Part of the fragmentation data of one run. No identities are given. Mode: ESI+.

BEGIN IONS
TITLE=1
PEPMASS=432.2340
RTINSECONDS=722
86.099 6
88.038 3
98.098 6
120.081 5
127.052 2
130.063 5
132.102 4
136.075 3
140.070 3
142.050 5
144.101 100
156.075 2
158.119 3
168.073 2
197.133 11
230.081 5
243.122 9
243.137 9
271.122 5
273.140 39
301.141 23
370.179 4
414.136 7
414.232 8
432.233 12
END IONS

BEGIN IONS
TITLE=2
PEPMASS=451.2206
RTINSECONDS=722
70.069 37
86.095 15
98.057 4
103.055 5
120.081 7
126.055 9
144.103 100
175.082 6
183.153 43
185.132 6
189.121 9
192.062 13
195.113 32
199.116 24
201.096 6
211.141 41
221.085 13
221.107 10
222.076 7
227.087 10
230.076 7
241.153 100
246.078 34
255.102 16
263.101 22
286.095 8
293.127 8
308.207 16
338.212 90
354.177 13
407.220 5
433.191 9
433.210 5
433.229 9
433.249 5
434.188 33
END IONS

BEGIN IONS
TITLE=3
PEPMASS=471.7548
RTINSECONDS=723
55.059 11
70.067 7
72.083 31
83.064 7
86.098 15
99.094 4
110.070 43
138.062 17
141.096 8
169.099 10
178.130 9
183.109 9
197.083 6
197.093 25
200.146 25
214.121 100
223.156 30
223.171 7
233.121 10
251.150 21
273.137 47
274.127 15
283.123 22
284.111 11
301.130 38
301.137 19
308.160 8
327.208 22
329.125 16
356.194 21
396.200 4
398.160 13
398.179 53
414.212 9
442.190 21
442.222 14
END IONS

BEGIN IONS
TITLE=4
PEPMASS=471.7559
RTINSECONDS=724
70.065 5
72.082 77
83.058 31
110.071 63
116.068 25
136.079 20
169.095 48
178.131 30
213.118 8
214.120 100
223.147 9
243.154 18
251.155 9
284.107 38
327.201 31
398.168 23
END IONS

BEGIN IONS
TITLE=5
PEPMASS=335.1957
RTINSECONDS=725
55.059 8
70.067 91
86.096 5
91.053 20
99.041 27
107.088 14
115.059 15
116.073 22
118.067 15
120.079 47
120.085 9
124.073 36
130.064 12
142.083 37
148.071 8
149.024 8
158.068 9
166.087 79
167.077 13
176.088 23
185.094 42
189.074 9
191.078 24
194.079 21
215.131 5
217.132 50
217.160 5
238.154 26
263.126 33
271.138 11
275.152 40
289.118 23
289.144 23
317.150 43
317.177 36
335.198 100
END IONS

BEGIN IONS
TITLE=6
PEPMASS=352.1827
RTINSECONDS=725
77.039 2
91.057 6
98.019 10
103.059 2
119.048 5
124.081 2
137.060 8
138.051 2
144.081 4
151.041 3
152.044 3
152.108 5
181.067 4
197.096 6
198.085 4
207.111 3
211.103 5
234.120 3
235.086 8
237.129 7
238.102 5
239.099 78
243.144 5
249.121 3
253.117 24
263.105 2
264.133 3
280.074 5
282.154 5
294.097 4
306.145 9
316.106 8
316.165 3
334.252 8
337.127 10
352.183 100
END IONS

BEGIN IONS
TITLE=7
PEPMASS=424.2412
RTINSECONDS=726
70.067 3
72.085 1
86.097 1
96.043 2
136.073 2
140.070 5
166.079 10
206.097 2
212.076 2
212.087 5
213.121 11
244.135 3
250.079 2
253.147 21
253.161 8
265.165 3
291.120 2
293.139 2
307.155 4
311.123 3
311.154 13
311.169 12
321.169 6
321.197 7
353.071 4
365.087 2
366.112 2
366.231 4
378.171 3
388.142 4
406.080 4
406.133 2
406.163 5
406.192 8
406.219 3
424.237 100
END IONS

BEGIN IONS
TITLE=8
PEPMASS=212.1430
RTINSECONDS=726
69.034 3
70.069 6
77.036 3
84.047 3
110.058 5
112.072 5
127.050 16
128.061 6
154.064 8
156.077 100
212.143 16
END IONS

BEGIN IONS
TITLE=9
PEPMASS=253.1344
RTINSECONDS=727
81.033 35
98.977 7
105.064 5
122.009 8
135.092 2
137.093 8
138.077 2
145.064 8
145.079 10
149.069 4
150.018 9
167.077 20
170.075 7
171.089 14
172.090 5
173.105 100
173.129 2
176.098 7
189.100 7
206.147 10
207.150 8
209.055 10
213.163 3
225.136 11
251.095 11
253.132 61
END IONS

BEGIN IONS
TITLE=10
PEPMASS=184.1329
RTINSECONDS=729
55.017 3
55.059 28
56.050 14
56.968 11
93.069 9
97.062 9
116.058 5
166.068 18
167.077 24
168.078 100
END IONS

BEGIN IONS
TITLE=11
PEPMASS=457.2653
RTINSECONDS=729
72.082 14
86.099 37
116.065 13
116.073 19
152.109 29
175.035 20
180.097 13
183.114 26
201.124 77
205.058 22
213.129 47
213.173 25
225.123 18
228.136 13
229.117 43
229.131 20
229.154 34
241.103 13
243.136 22
245.133 14
264.130 14
265.048 21
296.207 15
297.176 15
308.064 30
308.079 13
309.112 27
314.165 15
314.197 15
342.204 40
369.094 29
393.190 17
439.164 64
439.209 14
439.297 100
457.259 37
END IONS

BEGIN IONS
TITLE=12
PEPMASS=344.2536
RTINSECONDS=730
55.057 8
72.083 63
86.098 88
132.102 5
157.171 2
185.165 100
213.160 35
231.170 19
247.163 3
267.084 3
303.060 3
END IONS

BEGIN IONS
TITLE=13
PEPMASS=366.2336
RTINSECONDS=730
79.052 1
91.055 4
93.072 2
108.076 1
120.082 1
122.094 1
135.090 3
137.058 11
140.072 1
150.053 3
154.082 8
162.057 2
163.078 4
175.079 2
177.002 2
181.050 14
206.097 1
207.115 5
208.069 2
214.084 1
219.145 2
221.134 5
223.100 3
235.137 4
243.081 5
247.118 1
253.151 41
274.131 2
292.096 3
313.104 3
313.116 2
320.149 4
331.124 4
337.156 2
348.155 6
366.233 100
END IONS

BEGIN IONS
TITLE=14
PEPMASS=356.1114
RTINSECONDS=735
116.065 3
122.062 5
141.101 3
145.053 2
146.059 27
146.073 4
149.966 2
151.038 2
154.067 5
160.081 5
162.044 3
167.017 2
174.053 33
180.080 4
183.070 8
192.081 8
194.063 3
200.064 3
208.072 7
209.083 4
213.076 4
220.077 5
224.105 7
227.096 3
229.057 3
234.086 7
236.073 13
237.076 11
238.079 6
252.101 16
264.102 6
266.079 100
281.098 28
310.099 6
310.180 2
356.114 31
END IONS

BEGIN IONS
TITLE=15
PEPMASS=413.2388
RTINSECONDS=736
70.069 14
72.083 19
84.046 7
86.098 100
116.069 16
132.101 52
138.090 3
144.102 8
148.058 15
152.101 4
157.127 10
157.140 15
183.053 4
183.111 52
185.130 51
189.022 7
189.122 10
197.132 9
203.137 53
207.167 7
211.110 12
224.100 10
229.150 28
229.158 4
248.073 5
253.198 13
254.141 3
255.125 8
257.070 3
281.128 11
282.157 19
298.217 15
301.142 6
323.151 12
349.170 3
353.150 3
END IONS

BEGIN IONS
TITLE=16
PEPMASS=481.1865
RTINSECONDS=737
86.096 4
94.043 6
108.053 6
120.079 7
137.060 100
161.062 3
165.061 4
165.075 8
178.096 6
209.102 9
221.061 5
237.091 11
241.092 19
245.124 7
249.112 5
253.114 11
258.097 5
262.065 7
265.090 25
268.082 7
268.089 12
270.093 5
285.102 10
285.119 17
294.095 8
297.106 37
297.124 8
349.168 6
361.128 12
368.209 9
384.194 9
401.161 6
421.142 13
463.190 13
463.217 16
481.180 7
END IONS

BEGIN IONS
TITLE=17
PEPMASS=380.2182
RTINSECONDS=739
86.099 3
88.042 3
96.043 11
98.100 6
119.052 4
121.104 3
123.046 2
124.080 3
136.039 21
144.102 7
147.039 5
153.065 3
154.087 7
162.096 3
165.071 7
173.102 3
175.115 3
181.099 3
187.122 2
198.093 21
200.165 3
211.161 2
221.070 3
221.128 100
239.170 5
267.136 22
285.190 21
291.196 8
297.092 3
318.122 5
321.080 3
334.116 3
362.138 29
362.164 8
364.116 16
380.215 91
END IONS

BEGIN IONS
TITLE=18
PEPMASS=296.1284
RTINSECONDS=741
96.047 6
139.052 3
140.062 3
149.018 3
155.086 2
156.077 4
166.064 7
167.072 50
168.079 14
172.117 13
194.066 2
196.075 100
200.105 12
201.118 9
222.092 3
233.089 2
250.140 2
END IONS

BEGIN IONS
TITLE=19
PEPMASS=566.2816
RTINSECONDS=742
86.095 5
102.053 14
116.071 6
136.076 5
181.097 27
191.075 5
197.127 4
204.058 6
209.095 15
219.107 6
223.109 6
227.103 5
241.120 3
243.137 6
249.170 3
265.033 4
271.056 6
301.064 4
310.137 10
322.178 4
326.151 4
338.135 100
382.090 9
405.197 12
423.223 45
423.251 3
429.160 3
451.200 11
451.221 41
463.228 3
479.128 4
481.163 19
520.142 8
525.156 9
548.201 4
548.235 5
END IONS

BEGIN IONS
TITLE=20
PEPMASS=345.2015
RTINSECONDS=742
69.072 14
72.086 16
81.035 9
86.098 100
123.047 12
123.078 9
133.063 10
137.058 14
150.090 15
152.054 10
167.058 24
176.048 11
181.082 23
182.082 27
182.115 10
186.118 9
191.070 9
197.068 44
198.072 21
200.128 98
203.063 12
209.065 15
211.085 34
219.074 9
221.150 13
228.116 10
239.085 20
240.089 13
245.114 13
257.089 17
257.097 10
273.112 14
291.201 16
299.100 86
299.181 15
327.141 15
END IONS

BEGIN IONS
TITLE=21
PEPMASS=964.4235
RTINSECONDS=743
346.144 6
347.134 3
493.160 4
493.204 90
494.206 100
494.265 5
964.435 47
END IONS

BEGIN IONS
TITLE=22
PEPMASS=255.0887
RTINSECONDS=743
56.055 8
56.966 23
67.981 17
70.067 64
71.955 9
77.043 7
79.982 9
84.047 43
91.055 17
96.985 20
106.001 16
108.010 5
120.079 45
124.004 8
126.021 8
129.069 13
136.005 15
138.021 40
153.041 6
165.027 10
171.023 13
173.094 10
176.038 10
181.092 10
185.026 7
186.021 17
186.031 10
188.039 100
189.038 24
198.026 27
203.046 11
219.040 19
221.062 30
237.064 12
240.075 23
247.035 8
END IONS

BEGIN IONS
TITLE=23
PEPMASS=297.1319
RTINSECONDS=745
59.053 2
73.049 9
111.059 3
113.055 3
136.075 4
138.053 21
140.053 5
142.075 3
147.010 2
156.039 4
160.094 3
162.937 3
164.986 3
166.048 10
167.074 10
168.078 30
169.088 28
178.997 21
179.068 5
182.085 4
191.007 14
196.074 25
197.079 81
202.990 3
205.019 18
207.034 22
219.093 3
248.991 57
265.022 73
266.997 4
269.161 6
279.133 4
281.053 100
297.134 55
END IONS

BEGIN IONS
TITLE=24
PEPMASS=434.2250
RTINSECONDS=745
70.068 3
86.098 26
112.081 4
115.053 4
132.079 13
150.085 9
166.083 7
192.093 31
202.058 11
202.086 11
220.095 6
225.042 9
230.079 3
238.102 67
244.098 3
287.142 10
290.105 13
291.165 86
319.168 10
337.150 4
337.174 100
388.124 30
388.206 8
406.217 15
406.241 12
416.153 8
416.207 23
416.232 12
END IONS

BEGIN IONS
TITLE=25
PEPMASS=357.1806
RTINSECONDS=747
69.072 4
96.044 21
97.063 3
103.054 5
115.029 1
115.043 3
120.080 34
128.055 3
130.063 1
131.054 1
146.058 4
166.086 13
174.092 5
178.075 2
180.084 2
182.023 2
191.072 3
192.073 3
201.090 1
209.080 2
210.112 1
211.092 1
216.138 2
234.146 2
260.102 2
262.145 3
266.080 2
267.065 3
267.088 12
272.091 2
282.107 3
283.112 3
293.133 2
311.134 2
311.171 6
357.180 100
END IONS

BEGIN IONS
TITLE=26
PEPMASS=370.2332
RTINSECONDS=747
70.068 64
72.081 3
81.042 3
103.053 2
112.075 75
120.080 5
131.046 3
140.069 100
152.025 5
175.100 2
180.087 3
189.140 2
190.137 2
193.075 2
198.084 2
211.052 3
220.131 2
225.155 52
228.095 4
253.156 18
334.231 6
352.167 14
352.202 3
352.241 4
END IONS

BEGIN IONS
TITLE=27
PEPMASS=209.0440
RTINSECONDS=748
67.021 9
77.037 21
80.051 6
107.083 7
113.025 36
117.073 4
121.075 14
131.055 5
141.019 100
149.914 3
165.071 11
167.019 8
209.042 3
END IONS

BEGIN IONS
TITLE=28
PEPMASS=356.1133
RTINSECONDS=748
70.070 14
86.096 14
110.064 7
116.075 7
122.064 7
140.070 9
166.084 18
170.059 8
176.112 8
181.072 8
189.058 9
196.085 20
198.060 9
200.070 26
208.072 11
209.074 7
209.089 7
210.081 7
216.067 7
220.073 34
221.095 9
223.069 7
236.075 14
237.082 22
238.096 14
252.103 20
257.146 8
266.080 100
266.139 10
281.103 34
282.118 26
292.124 8
310.095 11
338.144 23
339.162 11
356.114 22
END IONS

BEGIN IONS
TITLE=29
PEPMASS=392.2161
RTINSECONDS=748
55.060 3
57.071 3
69.072 2
70.070 3
86.096 2
91.054 1
96.047 1
120.088 2
128.066 2
136.074 4
144.103 10
149.023 25
150.025 19
153.069 4
154.120 3
158.098 2
159.093 3
164.133 2
176.106 2
180.057 18
180.098 3
182.075 3
182.091 3
212.102 2
215.066 2
247.160 2
249.159 10
260.096 2
275.133 2
293.141 20
293.157 18
346.150 5
348.126 1
374.142 4
374.216 4
392.216 100
END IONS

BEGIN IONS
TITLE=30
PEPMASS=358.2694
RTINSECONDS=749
69.072 9
86.098 100
132.106 3
199.182 66
227.175 23
245.186 19
341.096 2
END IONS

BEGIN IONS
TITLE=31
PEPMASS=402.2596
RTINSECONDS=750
70.070 4
72.082 6
86.100 18
87.107 4
88.039 8
98.095 5
142.162 11
144.102 100
164.077 4
175.098 3
176.064 3
177.062 3
186.083 3
197.161 2
205.101 2
212.109 3
213.125 5
220.060 2
227.096 3
231.089 2
231.167 10
243.168 41
243.192 3
245.176 2
246.186 6
248.048 2
258.107 4
259.172 2
270.186 5
271.162 16
335.049 5
356.188 4
356.197 7
360.132 4
367.091 8
402.259 14
END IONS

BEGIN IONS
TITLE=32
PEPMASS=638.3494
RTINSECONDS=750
86.097 37
171.115 8
181.096 20
199.180 22
204.094 8
209.094 12
227.165 4
227.181 5
228.119 4
228.142 8
276.165 6
284.199 9
290.088 4
294.175 28
317.180 38
322.163 6
322.178 10
328.139 4
357.111 4
376.178 9
389.248 8
407.266 94
417.253 5
430.255 11
435.223 5
435.256 85
492.274 100
521.313 5
525.192 4
548.197 4
549.267 16
549.290 19
549.317 31
592.232 16
620.307 17
620.367 4
END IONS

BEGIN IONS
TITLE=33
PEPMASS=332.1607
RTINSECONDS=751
120.080 9
128.050 92
130.064 3
132.041 34
145.073 3
145.081 23
146.063 100
156.045 15
159.096 10
172.086 14
173.072 61
173.084 14
176.071 14
201.066 11
211.150 8
212.027 11
240.122 8
241.139 4
243.080 12
244.088 26
254.068 8
268.137 17
269.109 13
269.125 34
272.089 9
286.145 44
288.108 18
297.171 9
297.187 18
314.138 14
314.160 18
END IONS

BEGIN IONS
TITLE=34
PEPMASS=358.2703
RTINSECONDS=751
69.072 10
86.098 100
199.181 32
227.177 12
245.187 10
END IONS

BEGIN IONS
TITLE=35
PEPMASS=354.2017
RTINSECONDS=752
55.060 11
56.050 3
68.051 3
70.067 97
72.083 31
84.046 31
86.095 2
127.057 3
138.091 7
139.089 3
140.110 5
146.121 42
152.112 7
154.124 2
156.077 3
162.087 4
181.097 100
182.160 2
195.108 4
209.089 51
237.124 3
243.169 10
247.078 2
295.153 5
326.159 5
336.209 6
END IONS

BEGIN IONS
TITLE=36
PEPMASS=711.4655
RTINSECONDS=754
86.097 12
144.101 4
199.180 65
209.095 3
213.123 9
227.174 75
245.182 12
279.125 4
284.193 3
334.135 2
350.203 3
353.182 2
354.200 3
358.269 100
372.071 3
377.170 3
381.238 3
408.201 6
457.141 3
467.264 2
481.204 3
483.174 2
490.188 2
525.132 2
534.272 4
596.274 4
647.191 2
693.266 4
693.371 3
711.456 4
END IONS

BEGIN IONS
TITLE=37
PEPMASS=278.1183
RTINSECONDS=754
53.042 10
70.066 6
81.035 100
110.071 5
115.055 3
133.069 7
136.072 6
158.093 5
160.084 5
161.080 4
162.090 5
165.076 11
178.052 4
178.088 7
178.097 14
186.084 4
188.106 14
190.087 6
192.078 5
196.111 16
198.098 7
204.083 4
204.116 4
206.104 7
207.105 7
214.063 9
214.121 4
216.096 8
217.100 15
232.090 5
233.095 4
233.115 4
260.105 5
260.127 26
260.187 7
278.116 30
END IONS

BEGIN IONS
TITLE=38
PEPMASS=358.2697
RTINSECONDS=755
69.072 9
70.069 2
86.098 100
144.101 9
162.078 2
163.061 3
187.143 3
192.065 5
199.181 72
224.106 3
227.176 18
245.188 17
248.066 3
312.172 2
340.173 2
341.085 2
END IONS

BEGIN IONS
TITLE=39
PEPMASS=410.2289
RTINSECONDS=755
56.051 6
69.076 4
74.062 13
83.049 10
83.055 7
86.091 12
86.099 24
96.044 70
117.064 5
120.077 27
124.107 11
132.104 6
136.069 12
138.086 12
149.020 9
156.096 6
156.105 28
182.080 7
187.147 10
202.102 7
205.086 28
213.126 22
225.109 7
234.065 4
236.080 8
251.138 100
252.103 16
261.032 16
267.133 16
267.161 4
279.129 41
297.150 41
315.202 13
323.126 4
392.145 20
392.233 20
END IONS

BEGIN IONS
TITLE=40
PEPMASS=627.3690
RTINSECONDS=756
70.069 4
72.084 2
86.102 3
154.081 4
157.129 6
166.081 2
183.148 22
185.126 5
205.047 13
211.143 13
214.110 2
233.096 2
233.110 4
282.179 28
325.172 2
326.231 2
346.189 1
353.225 1
367.261 5
367.278 6
381.214 2
395.264 24
403.134 4
417.230 4
466.335 10
481.205 3
494.290 2
494.316 6
494.338 11
581.274 2
597.186 2
609.260 3
609.329 4
610.301 4
625.167 3
627.366 100
END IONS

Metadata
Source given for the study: vinegar
Mass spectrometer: Agilent 5977B,  TripleTOF5600
Material: commercial vinegar
Study: Comprehensive Metabolomic Comparison of Five Cereal Vinegars Using Non-Targeted and Chemical Isotope Labeling LC-MS Analysis
